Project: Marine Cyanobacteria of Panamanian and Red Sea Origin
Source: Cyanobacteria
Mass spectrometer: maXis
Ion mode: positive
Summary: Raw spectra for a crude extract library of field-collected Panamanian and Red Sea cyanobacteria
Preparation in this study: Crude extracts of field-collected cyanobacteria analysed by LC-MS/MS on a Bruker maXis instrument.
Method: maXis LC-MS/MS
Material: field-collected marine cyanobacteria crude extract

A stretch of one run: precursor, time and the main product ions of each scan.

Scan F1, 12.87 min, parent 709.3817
(51.929 9)
(144.101 17)
(236.149 68)
(317.207 13)
(325.307 10)
(356.069 11)
(454.351 25)
(458.384 12)
(472.363 100)
(473.364 38)
(474.382 50)
(475.384 17)
(706.522 15)
(706.631 10)
(707.462 12)
(707.526 28)
(707.666 10)
(709.383 21)

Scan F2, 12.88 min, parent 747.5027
(251.092 8)
(693.349 4)
(709.382 100)
(710.385 35)
(711.380 24)
(747.502 29)

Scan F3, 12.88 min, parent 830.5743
(260.163 5)
(277.108 10)
(295.121 8)
(334.163 20)
(352.177 6)
(389.200 4)
(598.403 5)
(658.427 8)
(659.421 8)
(718.437 5)
(719.457 10)
(720.458 5)
(770.554 15)
(771.562 4)
(772.557 5)
(827.678 4)
(828.558 15)
(830.572 100)

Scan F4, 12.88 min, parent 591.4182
(97.117 2)
(119.086 2)
(136.062 3)
(145.103 4)
(179.178 2)
(283.226 2)
(311.255 5)
(312.269 5)
(485.340 3)
(499.355 3)
(573.489 6)
(574.490 3)
(588.390 2)
(588.510 4)
(589.403 6)
(589.427 9)
(589.488 3)
(591.417 100)

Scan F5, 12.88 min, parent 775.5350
(252.144 4)
(311.264 3)
(312.262 3)
(337.266 3)
(485.120 4)
(495.292 11)
(496.296 4)
(497.296 4)
(498.379 6)
(514.405 3)
(516.388 12)
(517.378 3)
(521.309 10)
(522.314 5)
(645.400 4)
(664.427 3)
(773.589 6)
(775.532 100)

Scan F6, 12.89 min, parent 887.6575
(107.964 7)
(146.116 9)
(175.118 6)
(175.137 7)
(273.187 7)
(549.263 8)
(569.278 8)
(592.254 8)
(593.276 8)
(608.281 13)
(609.269 40)
(611.268 7)
(663.400 7)
(775.538 20)
(776.532 13)
(884.492 7)
(885.688 16)
(887.653 100)

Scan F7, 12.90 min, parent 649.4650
(167.071 7)
(195.065 19)
(213.076 47)
(214.078 9)
(291.114 7)
(347.180 8)
(423.198 7)
(424.209 7)
(441.291 6)
(442.291 7)
(477.322 23)
(535.325 13)
(536.324 10)
(537.342 17)
(589.445 22)
(590.446 11)
(647.453 84)
(649.463 100)

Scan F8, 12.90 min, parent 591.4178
(136.061 11)
(277.270 3)
(311.253 7)
(312.271 3)
(337.277 3)
(417.278 3)
(433.035 4)
(486.361 3)
(494.461 4)
(573.499 8)
(579.909 3)
(588.416 5)
(588.559 5)
(589.263 5)
(589.338 5)
(589.399 16)
(589.560 4)
(591.418 100)

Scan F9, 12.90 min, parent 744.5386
(187.076 11)
(205.087 14)
(233.083 24)
(251.093 70)
(252.094 7)
(269.103 52)
(270.108 9)
(308.150 11)
(515.331 7)
(572.394 15)
(575.358 15)
(627.461 9)
(684.517 14)
(687.483 21)
(688.485 9)
(709.382 100)
(742.528 25)
(744.540 72)

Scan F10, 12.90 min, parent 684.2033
(149.045 21)
(221.086 26)
(222.096 16)
(225.044 26)
(239.094 40)
(240.095 14)
(281.054 16)
(285.011 28)
(299.061 23)
(341.019 21)
(355.070 54)
(359.032 58)
(360.028 17)
(361.030 17)
(429.088 43)
(430.088 29)
(682.560 25)
(684.206 100)

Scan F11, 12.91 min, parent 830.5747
(231.104 6)
(277.107 15)
(288.165 13)
(296.132 6)
(307.181 6)
(316.151 6)
(334.166 25)
(546.308 8)
(658.429 7)
(718.449 11)
(719.477 13)
(720.472 7)
(721.473 6)
(768.533 6)
(770.555 13)
(771.554 6)
(828.563 21)
(830.579 100)

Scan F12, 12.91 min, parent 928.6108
(326.179 17)
(344.187 8)
(354.170 11)
(372.183 14)
(390.193 19)
(549.253 8)
(550.250 7)
(591.262 7)
(608.258 9)
(609.269 24)
(651.281 7)
(652.285 12)
(868.597 14)
(869.607 7)
(870.629 6)
(887.559 8)
(926.672 13)
(928.612 100)

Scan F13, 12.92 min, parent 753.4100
(653.317 3)
(693.350 5)
(709.383 100)
(710.386 67)
(711.383 82)
(712.386 36)
(713.388 7)
(749.512 4)

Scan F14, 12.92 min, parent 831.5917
(150.129 6)
(259.092 8)
(270.148 7)
(277.108 18)
(295.120 15)
(334.168 7)
(337.120 6)
(355.072 7)
(366.233 6)
(533.244 5)
(719.480 15)
(721.490 6)
(770.558 11)
(773.499 6)
(827.619 6)
(828.558 8)
(829.594 40)
(831.592 100)

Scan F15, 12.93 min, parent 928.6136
(327.180 6)
(344.183 12)
(372.181 8)
(390.191 14)
(408.198 8)
(549.242 7)
(608.262 11)
(609.273 14)
(651.276 17)
(652.300 6)
(757.471 7)
(808.566 6)
(868.592 14)
(869.592 7)
(925.648 6)
(925.717 7)
(926.667 23)
(928.613 100)

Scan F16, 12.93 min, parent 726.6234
(236.149 25)
(251.090 23)
(252.147 15)
(269.104 27)
(293.177 18)
(381.214 15)
(429.087 12)
(456.371 14)
(470.382 13)
(474.382 20)
(488.393 32)
(490.375 15)
(553.377 15)
(596.422 14)
(671.534 14)
(722.474 11)
(724.607 43)
(726.628 100)

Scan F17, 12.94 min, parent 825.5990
(146.117 100)
(147.118 17)
(227.202 28)
(255.236 22)
(256.232 17)
(332.147 24)
(334.169 14)
(381.230 14)
(389.202 21)
(417.293 15)
(477.321 33)
(478.329 18)
(656.429 15)
(768.534 19)
(821.587 15)
(823.547 26)
(823.611 19)
(825.596 67)

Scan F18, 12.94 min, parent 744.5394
(187.075 12)
(205.086 28)
(223.096 17)
(233.081 38)
(251.092 84)
(269.103 87)
(308.151 20)
(515.333 14)
(572.391 14)
(575.354 18)
(627.463 13)
(635.376 13)
(684.518 24)
(687.479 43)
(688.485 14)
(709.380 90)
(742.525 18)
(744.536 100)

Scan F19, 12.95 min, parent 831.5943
(146.117 9)
(150.132 10)
(239.092 5)
(259.098 6)
(270.152 5)
(277.107 12)
(288.161 6)
(295.118 7)
(334.166 6)
(355.075 6)
(658.410 5)
(719.466 23)
(720.462 6)
(770.547 5)
(828.554 20)
(829.469 5)
(829.599 100)
(831.594 92)

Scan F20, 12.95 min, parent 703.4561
(101.079 6)
(133.090 5)
(236.145 8)
(241.162 7)
(255.159 5)
(350.171 5)
(396.279 5)
(472.363 9)
(474.375 6)
(657.628 5)
(670.527 5)
(699.530 6)
(699.577 7)
(700.559 8)
(700.700 7)
(701.506 12)
(701.549 18)
(703.455 100)

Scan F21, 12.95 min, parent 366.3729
(284.288 4)
(364.308 5)
(366.374 100)

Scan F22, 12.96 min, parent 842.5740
(118.127 6)
(282.148 7)
(300.159 11)
(301.169 7)
(318.171 24)
(319.174 7)
(328.153 10)
(346.164 32)
(347.168 6)
(364.175 9)
(498.282 9)
(586.506 6)
(670.477 6)
(782.551 9)
(838.626 6)
(839.701 6)
(840.707 6)
(842.573 100)

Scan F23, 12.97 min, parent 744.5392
(205.086 8)
(233.082 11)
(234.152 7)
(244.130 6)
(251.091 45)
(269.102 11)
(290.136 6)
(308.149 6)
(400.240 7)
(572.393 12)
(632.411 13)
(633.414 6)
(684.513 8)
(685.522 6)
(687.484 6)
(709.380 34)
(742.520 10)
(744.538 100)

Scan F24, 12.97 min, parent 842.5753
(282.153 7)
(300.157 11)
(318.167 26)
(319.176 5)
(328.153 9)
(346.165 19)
(348.163 5)
(364.175 8)
(498.279 4)
(565.245 4)
(670.421 8)
(671.434 5)
(730.448 7)
(782.552 10)
(783.558 8)
(839.193 4)
(840.630 4)
(842.574 100)

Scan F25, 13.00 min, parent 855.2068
(223.064 8)
(225.043 5)
(282.052 6)
(285.009 7)
(299.063 12)
(300.064 7)
(355.073 12)
(356.069 15)
(357.067 13)
(360.031 6)
(361.028 5)
(371.101 21)
(372.105 8)
(373.098 14)
(429.087 6)
(445.122 7)
(447.115 9)
(855.206 100)

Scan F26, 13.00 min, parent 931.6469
(273.190 8)
(323.113 6)
(372.191 6)
(390.180 13)
(609.252 9)
(651.286 14)
(652.269 11)
(654.313 10)
(868.608 7)
(869.617 9)
(869.774 8)
(870.624 8)
(887.562 6)
(927.596 7)
(927.670 14)
(928.613 65)
(929.623 85)
(931.648 100)

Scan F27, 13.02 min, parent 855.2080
(223.064 5)
(285.011 4)
(299.064 6)
(355.071 14)
(356.070 10)
(357.069 12)
(359.028 6)
(360.032 4)
(371.100 10)
(372.104 7)
(373.099 7)
(374.102 3)
(429.092 5)
(445.121 4)
(446.122 4)
(852.251 4)
(853.249 3)
(855.208 100)

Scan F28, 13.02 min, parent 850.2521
(223.064 26)
(266.999 18)
(281.052 23)
(285.011 33)
(297.082 19)
(299.063 43)
(341.019 17)
(355.071 100)
(356.073 31)
(357.068 19)
(359.031 33)
(371.103 77)
(372.104 35)
(373.100 13)
(445.121 47)
(446.122 26)
(447.121 14)
(850.251 21)

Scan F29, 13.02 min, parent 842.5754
(254.155 4)
(282.149 4)
(300.159 9)
(305.154 3)
(318.170 5)
(319.167 4)
(328.152 4)
(346.166 19)
(347.169 5)
(364.176 7)
(593.274 3)
(670.436 6)
(723.529 3)
(730.451 5)
(782.556 15)
(783.562 7)
(784.571 3)
(842.577 100)

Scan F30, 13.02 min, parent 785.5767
(146.118 17)
(147.133 4)
(233.176 3)
(252.140 6)
(293.209 4)
(388.086 7)
(415.783 4)
(451.165 3)
(531.354 3)
(575.570 3)
(721.579 3)
(781.636 12)
(782.165 3)
(782.512 3)
(782.640 8)
(783.559 9)
(783.639 5)
(785.577 100)

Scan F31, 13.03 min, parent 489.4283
(205.111 4)
(208.202 4)
(393.389 3)
(433.416 4)
(447.371 3)
(460.452 4)
(487.330 3)
(487.367 6)
(489.430 100)

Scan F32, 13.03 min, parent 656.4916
(161.061 15)
(177.088 10)
(179.069 16)
(189.055 22)
(207.066 31)
(207.098 13)
(225.077 100)
(355.213 18)
(377.194 18)
(434.253 12)
(467.338 22)
(489.317 25)
(544.360 29)
(545.361 11)
(546.377 40)
(549.344 22)
(601.441 22)
(656.483 45)

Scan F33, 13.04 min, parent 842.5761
(254.156 8)
(272.165 4)
(282.150 4)
(300.160 15)
(301.164 7)
(318.166 6)
(328.156 8)
(346.164 32)
(347.166 9)
(364.179 7)
(610.406 5)
(670.427 6)
(671.429 4)
(730.446 4)
(782.553 18)
(783.563 5)
(784.570 4)
(842.576 100)

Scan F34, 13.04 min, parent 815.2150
(149.044 12)
(221.086 21)
(225.042 9)
(239.095 25)
(267.000 12)
(281.053 22)
(285.012 9)
(295.102 8)
(299.063 30)
(301.059 8)
(355.070 100)
(356.070 35)
(357.071 20)
(358.068 9)
(359.033 15)
(429.085 19)
(503.107 16)
(577.128 9)

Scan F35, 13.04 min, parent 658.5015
(151.076 8)
(161.060 13)
(179.070 15)
(189.055 8)
(207.065 36)
(225.077 100)
(243.086 7)
(377.193 16)
(437.213 10)
(489.320 33)
(490.323 6)
(544.359 8)
(546.375 10)
(549.342 24)
(601.443 43)
(602.447 8)
(656.487 11)
(658.501 36)

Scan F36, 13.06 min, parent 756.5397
(246.146 6)
(274.143 8)
(302.137 9)
(317.171 9)
(320.150 32)
(321.153 10)
(472.269 6)
(490.376 7)
(516.390 9)
(584.393 13)
(644.412 10)
(645.419 7)
(696.515 13)
(697.517 5)
(711.372 5)
(753.643 8)
(754.616 15)
(756.538 100)

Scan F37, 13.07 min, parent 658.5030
(161.059 17)
(179.070 9)
(189.055 11)
(207.066 34)
(225.076 100)
(226.077 10)
(377.195 16)
(437.214 8)
(467.339 7)
(489.318 34)
(490.322 11)
(546.376 20)
(547.384 8)
(549.339 18)
(601.444 34)
(602.444 9)
(656.486 11)
(658.501 60)

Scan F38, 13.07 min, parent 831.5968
(123.095 5)
(249.109 5)
(267.085 6)
(277.106 6)
(289.149 4)
(293.204 5)
(440.302 5)
(607.353 5)
(719.467 12)
(720.464 6)
(721.466 5)
(775.533 4)
(827.595 4)
(829.176 4)
(829.547 6)
(829.593 8)
(829.654 7)
(831.595 100)

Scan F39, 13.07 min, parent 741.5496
(223.105 6)
(225.078 6)
(236.146 7)
(251.090 4)
(474.386 4)
(500.398 6)
(502.410 4)
(570.379 4)
(632.414 5)
(682.499 6)
(698.449 4)
(737.518 7)
(738.514 5)
(738.622 21)
(739.492 6)
(739.561 5)
(739.628 10)
(741.548 100)

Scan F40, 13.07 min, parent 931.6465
(323.133 8)
(409.234 7)
(565.251 6)
(607.261 8)
(609.275 7)
(610.267 8)
(650.270 6)
(651.279 9)
(652.301 6)
(655.267 7)
(869.627 6)
(887.548 9)
(927.679 8)
(928.603 22)
(928.676 37)
(929.589 50)
(929.636 55)
(931.641 100)

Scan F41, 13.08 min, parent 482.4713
(300.270 6)
(417.407 4)
(449.446 7)
(475.773 7)
(479.249 5)
(480.198 4)
(480.242 5)
(480.450 5)
(480.505 7)
(482.471 100)

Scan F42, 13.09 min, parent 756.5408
(228.135 5)
(256.131 9)
(274.144 9)
(292.154 4)
(299.059 3)
(302.137 8)
(320.149 43)
(321.151 7)
(472.264 6)
(516.394 4)
(584.388 15)
(585.394 9)
(644.410 9)
(696.516 17)
(697.520 6)
(753.639 4)
(754.615 11)
(756.539 100)

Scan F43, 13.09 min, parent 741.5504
(144.099 6)
(236.149 7)
(267.841 7)
(391.277 7)
(456.375 6)
(474.373 13)
(475.390 6)
(487.298 8)
(502.409 8)
(503.412 8)
(570.369 9)
(575.426 22)
(682.500 9)
(738.511 11)
(738.621 21)
(739.575 9)
(739.619 15)
(741.547 100)

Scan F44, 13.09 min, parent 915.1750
(179.106 10)
(281.051 10)
(355.064 8)
(371.098 12)
(401.986 9)
(429.082 8)
(447.124 10)
(460.949 8)
(477.007 14)
(565.061 8)
(580.122 8)
(591.252 18)
(654.110 8)
(655.126 8)
(911.626 8)
(912.656 9)
(912.742 11)
(915.170 100)

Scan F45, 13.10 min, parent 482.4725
(300.268 6)
(314.285 10)
(328.299 5)
(443.333 5)
(463.214 6)
(480.269 8)
(480.461 10)
(480.520 5)
(482.471 100)

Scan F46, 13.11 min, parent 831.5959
(212.183 6)
(215.142 6)
(277.109 6)
(285.094 4)
(533.253 4)
(544.403 5)
(550.238 4)
(562.390 8)
(719.467 17)
(720.468 10)
(721.484 7)
(763.529 10)
(827.529 6)
(828.551 10)
(828.657 11)
(829.505 4)
(829.588 16)
(831.593 100)

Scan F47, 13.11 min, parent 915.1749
(223.059 9)
(344.979 9)
(355.069 8)
(356.074 12)
(372.102 11)
(373.095 8)
(400.986 10)
(429.094 10)
(446.123 9)
(560.239 9)
(580.108 11)
(591.263 10)
(607.254 10)
(625.262 18)
(638.098 10)
(911.227 9)
(912.642 11)
(915.170 100)

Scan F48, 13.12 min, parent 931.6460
(305.103 26)
(323.112 32)
(355.164 12)
(372.173 11)
(373.176 12)
(549.253 13)
(550.258 12)
(609.270 23)
(610.257 15)
(651.287 14)
(819.518 12)
(869.617 16)
(887.560 14)
(928.623 24)
(928.679 50)
(929.606 29)
(929.678 35)
(931.644 100)

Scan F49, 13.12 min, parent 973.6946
(131.085 6)
(145.960 5)
(277.216 10)
(317.207 17)
(425.328 8)
(433.293 9)
(447.305 10)
(448.317 8)
(549.375 38)
(550.380 10)
(603.457 9)
(741.525 11)
(742.547 11)
(857.606 35)
(858.606 15)
(970.623 6)
(971.693 6)
(973.692 100)

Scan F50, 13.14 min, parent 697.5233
(116.077 3)
(165.084 3)
(189.164 4)
(222.132 4)
(388.314 4)
(459.394 3)
(460.371 5)
(474.385 10)
(474.401 9)
(475.382 5)
(693.468 4)
(693.558 6)
(694.470 14)
(694.550 9)
(694.663 5)
(695.477 12)
(695.563 4)
(697.521 100)

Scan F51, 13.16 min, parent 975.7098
(277.220 8)
(317.206 9)
(320.221 5)
(331.225 5)
(433.288 13)
(435.315 6)
(447.309 12)
(449.330 8)
(549.375 16)
(550.377 8)
(551.387 13)
(552.391 6)
(699.331 5)
(743.536 8)
(859.621 26)
(860.632 10)
(973.701 9)
(975.710 100)

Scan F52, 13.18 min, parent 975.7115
(146.121 6)
(319.225 7)
(425.327 11)
(427.335 7)
(433.295 8)
(434.288 6)
(447.306 10)
(449.318 11)
(549.379 13)
(550.380 7)
(551.388 22)
(552.391 10)
(743.538 8)
(859.630 21)
(860.628 24)
(861.631 6)
(862.650 6)
(975.709 100)

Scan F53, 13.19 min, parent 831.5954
(205.105 6)
(232.989 8)
(247.062 6)
(269.243 9)
(329.114 9)
(496.327 8)
(534.263 11)
(604.423 10)
(715.564 6)
(719.458 23)
(764.538 10)
(816.678 6)
(827.607 8)
(828.553 8)
(828.673 6)
(829.574 12)
(829.647 10)
(831.594 100)

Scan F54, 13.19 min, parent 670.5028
(93.070 7)
(111.044 6)
(177.094 8)
(334.126 12)
(334.166 7)
(337.234 16)
(428.239 9)
(446.254 18)
(446.375 7)
(558.375 26)
(559.375 13)
(613.626 7)
(622.327 7)
(629.374 10)
(667.481 11)
(668.551 12)
(668.647 10)
(670.501 100)

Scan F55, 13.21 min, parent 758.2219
(149.045 29)
(225.045 25)
(239.095 49)
(281.053 42)
(299.062 81)
(341.019 36)
(344.976 33)
(355.069 43)
(359.028 40)
(360.030 24)
(415.037 32)
(429.085 22)
(503.104 26)
(516.385 26)
(754.620 36)
(755.616 27)
(756.535 58)
(758.220 100)

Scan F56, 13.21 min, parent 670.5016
(316.117 4)
(334.126 9)
(428.238 4)
(446.251 17)
(447.258 7)
(474.413 4)
(558.374 20)
(559.368 11)
(560.371 4)
(650.629 8)
(667.550 4)
(668.552 7)
(668.663 4)
(670.503 100)

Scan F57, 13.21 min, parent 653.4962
(207.067 5)
(237.078 51)
(238.081 9)
(271.192 7)
(299.055 4)
(312.100 6)
(372.099 5)
(385.117 4)
(399.253 5)
(608.172 9)
(650.441 10)
(650.540 10)
(651.439 5)
(653.497 100)

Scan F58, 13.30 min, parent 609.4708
(130.067 6)
(165.085 5)
(203.142 6)
(311.299 6)
(338.340 5)
(351.257 5)
(356.176 5)
(357.372 6)
(526.147 7)
(563.547 4)
(594.590 4)
(606.369 4)
(606.484 6)
(607.390 5)
(607.440 4)
(607.558 7)
(609.468 100)

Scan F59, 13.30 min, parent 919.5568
(460.222 18)
(492.248 18)
(493.246 14)
(519.240 15)
(520.246 27)
(549.285 17)
(591.265 22)
(593.271 14)
(606.283 18)
(607.284 16)
(635.283 31)
(636.289 29)
(651.280 27)
(652.287 18)
(915.177 15)
(917.172 16)
(917.582 16)
(919.558 100)

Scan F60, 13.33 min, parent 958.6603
(322.132 9)
(331.114 15)
(342.170 16)
(349.129 30)
(350.130 12)
(367.146 10)
(368.143 9)
(378.168 9)
(406.189 25)
(531.305 9)
(896.644 9)
(898.643 13)
(899.645 10)
(901.596 18)
(902.611 21)
(955.728 10)
(956.649 14)
(958.657 100)

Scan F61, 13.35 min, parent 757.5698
(207.033 11)
(223.068 13)
(252.149 11)
(299.059 26)
(355.071 14)
(356.070 11)
(371.100 20)
(432.234 11)
(498.377 13)
(515.380 22)
(516.392 16)
(645.440 17)
(647.449 15)
(753.535 11)
(753.641 20)
(754.620 41)
(755.627 18)
(757.567 100)

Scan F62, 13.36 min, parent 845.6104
(503.240 34)
(504.242 32)
(533.256 32)
(534.254 21)
(535.263 11)
(565.244 51)
(567.253 10)
(592.269 33)
(593.274 73)
(594.276 32)
(595.281 12)
(621.372 13)
(733.486 20)
(734.503 12)
(761.594 13)
(843.513 80)
(843.604 32)
(845.603 100)

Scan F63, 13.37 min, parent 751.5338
(243.084 4)
(311.265 3)
(313.272 4)
(469.277 12)
(470.279 5)
(488.395 4)
(489.399 3)
(490.379 5)
(495.294 13)
(497.306 20)
(498.310 4)
(500.395 3)
(523.326 4)
(709.376 4)
(711.382 3)
(749.520 4)
(749.534 5)
(751.531 100)

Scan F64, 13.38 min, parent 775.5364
(267.091 10)
(305.867 5)
(500.401 7)
(514.419 6)
(516.387 13)
(551.277 5)
(589.328 5)
(603.388 9)
(607.357 7)
(663.406 15)
(664.414 9)
(713.980 6)
(771.641 6)
(772.615 15)
(773.414 8)
(773.585 14)
(773.599 8)
(775.537 100)

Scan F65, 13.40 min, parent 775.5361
(221.078 12)
(236.145 7)
(237.216 13)
(249.078 7)
(267.088 7)
(285.099 11)
(495.292 8)
(498.404 7)
(514.405 18)
(516.380 8)
(551.274 13)
(594.544 8)
(663.404 12)
(664.404 7)
(772.617 6)
(773.422 11)
(773.596 7)
(775.535 100)

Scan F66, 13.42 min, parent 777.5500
(221.075 8)
(236.144 7)
(267.086 11)
(285.088 6)
(311.255 7)
(312.265 7)
(495.290 20)
(496.289 10)
(498.374 6)
(516.389 18)
(517.389 7)
(523.327 9)
(524.326 8)
(663.402 12)
(717.526 7)
(718.525 7)
(775.534 38)
(777.548 100)

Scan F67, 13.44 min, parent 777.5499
(185.044 2)
(219.214 2)
(221.077 3)
(237.221 3)
(265.072 3)
(265.257 3)
(339.282 2)
(495.293 20)
(496.295 6)
(498.379 4)
(500.390 3)
(514.410 3)
(516.388 6)
(523.323 11)
(524.322 4)
(663.403 4)
(775.525 11)
(777.545 100)

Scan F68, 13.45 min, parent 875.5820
(259.095 14)
(305.102 23)
(323.110 23)
(324.115 7)
(379.170 8)
(420.202 11)
(432.230 15)
(536.243 7)
(593.270 12)
(594.273 7)
(595.255 11)
(815.560 15)
(816.562 9)
(872.622 52)
(873.549 7)
(873.623 36)
(873.727 7)
(875.578 100)

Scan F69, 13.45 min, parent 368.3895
(265.289 5)
(353.805 5)
(368.387 100)

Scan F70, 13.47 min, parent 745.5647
(107.083 33)
(141.125 33)
(146.116 37)
(197.229 32)
(300.057 29)
(313.272 41)
(409.198 27)
(521.315 31)
(549.481 41)
(568.542 30)
(633.425 60)
(634.458 36)
(741.566 60)
(741.617 30)
(742.020 33)
(742.572 48)
(743.552 100)
(743.589 92)

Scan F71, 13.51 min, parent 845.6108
(207.102 6)
(235.098 7)
(279.086 22)
(280.096 4)
(297.095 11)
(561.339 5)
(673.466 8)
(674.467 4)
(730.525 4)
(733.494 8)
(734.483 4)
(777.554 16)
(778.553 6)
(785.590 7)
(786.590 5)
(842.640 14)
(843.658 10)
(845.612 100)

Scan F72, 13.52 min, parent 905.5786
(547.237 10)
(567.257 36)
(568.266 18)
(592.265 11)
(593.283 11)
(607.254 14)
(608.255 10)
(625.267 10)
(626.273 41)
(627.279 63)
(628.283 23)
(887.556 10)
(901.553 22)
(901.657 18)
(902.553 51)
(902.668 15)
(903.566 25)
(905.581 100)

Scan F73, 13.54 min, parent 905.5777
(520.246 14)
(521.249 10)
(533.257 14)
(567.259 41)
(568.260 24)
(593.276 20)
(594.276 18)
(607.254 28)
(626.271 45)
(627.278 100)
(628.284 51)
(629.285 12)
(901.545 23)
(901.650 22)
(902.549 34)
(902.660 12)
(903.562 26)
(905.574 91)

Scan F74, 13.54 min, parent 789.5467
(207.102 7)
(235.098 9)
(279.082 9)
(417.783 7)
(535.259 7)
(548.383 8)
(549.253 5)
(549.396 8)
(573.526 7)
(677.415 10)
(678.421 7)
(679.420 7)
(679.465 6)
(708.577 6)
(729.533 8)
(786.583 17)
(787.590 18)
(789.547 100)
